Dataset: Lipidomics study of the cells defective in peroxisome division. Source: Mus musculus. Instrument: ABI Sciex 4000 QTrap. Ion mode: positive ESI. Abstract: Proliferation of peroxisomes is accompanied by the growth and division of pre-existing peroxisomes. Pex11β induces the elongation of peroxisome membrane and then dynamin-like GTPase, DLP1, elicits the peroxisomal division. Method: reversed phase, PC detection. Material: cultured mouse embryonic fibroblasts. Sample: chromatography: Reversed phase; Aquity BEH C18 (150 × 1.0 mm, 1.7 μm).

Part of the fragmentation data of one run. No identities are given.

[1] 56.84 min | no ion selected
above 70% of base peak: 871.30
30-70%: 803.18,813.90,871.03
10-30%: 463.50,626.70,748.90,761.10,774.30,776.30,777.70,783.10,789.00,802.20,802.40,804.70,819.10,828.20

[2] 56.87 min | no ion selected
above 70% of base peak: 871.00,871.50,1081.90
30-70%: 779.10,789.00,801.60,803.10,803.60,813.60,814.40,823.80,827.60,829.40,870.60,871.20,871.80,872.25,873.30

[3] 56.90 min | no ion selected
above 70% of base peak: 871.40
30-70%: 794.00,870.50,871.20,872.80,1061.90,1080.60,1080.80
10-30%: 758.20,760.80,763.10,772.40,802.60,803.55,804.80,805.00,807.00,814.00

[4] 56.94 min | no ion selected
above 70% of base peak: 871.50,871.70
30-70%: 734.70,747.30,748.30,776.50,779.50,788.60,803.00,803.60,804.00,804.45,829.97,871.06,899.80,922.00,947.20,1130.30

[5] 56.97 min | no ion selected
above 70% of base peak: 870.70
30-70%: 511.00,622.80,712.60,746.70,760.90,761.40,773.30,785.70,795.30,802.20,802.50,804.00,824.10,829.00,871.87,872.20,898.50

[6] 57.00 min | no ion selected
above 70% of base peak: 871.40
30-70%: 705.90,818.50,845.20,870.17
10-30%: 496.30,645.60,748.20,762.20,763.10,773.10,778.50,790.00,802.90,803.15,803.40,804.00,804.20

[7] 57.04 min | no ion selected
above 70% of base peak: 870.86,871.70
30-70%: 804.00,810.10,846.33,871.10,871.87,872.27,872.53,897.03,897.30,921.30
10-30%: 493.20,648.20,759.00,762.80,764.00,772.80

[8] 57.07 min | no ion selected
above 70% of base peak: 871.17
30-70%: 803.97,845.50,870.86,871.43,873.10,897.00
10-30%: 594.80,648.10,802.00,803.00,803.30,804.40,817.00,828.55,829.05,829.70,829.90

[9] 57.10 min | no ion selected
above 70% of base peak: 870.85
30-70%: 845.10,845.40,871.12,871.45,872.20,872.50,873.00
10-30%: 468.60,541.50,645.80,678.50,732.50,760.90,762.60,772.70,773.10,775.90

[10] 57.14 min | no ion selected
above 70% of base peak: 845.10,870.77,871.13,871.40,871.84
30-70%: 845.57,846.10,872.22,872.90,896.92,897.50,1079.70
10-30%: 623.00,734.30,735.40,762.30,786.70,788.10

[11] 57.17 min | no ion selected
above 70% of base peak: 871.70
30-70%: 761.20,801.90,844.33,845.35,845.41,846.20,870.63,871.00,871.20,871.45,872.12,872.74,898.08,898.40
10-30%: 594.80,677.60,742.20

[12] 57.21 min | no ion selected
above 70% of base peak: 871.03,871.39,871.57
30-70%: 844.80,845.07,846.10,847.10,870.92,872.07,873.10,873.53,896.80,921.00,1053.30
10-30%: 622.10,691.30,761.50,761.70
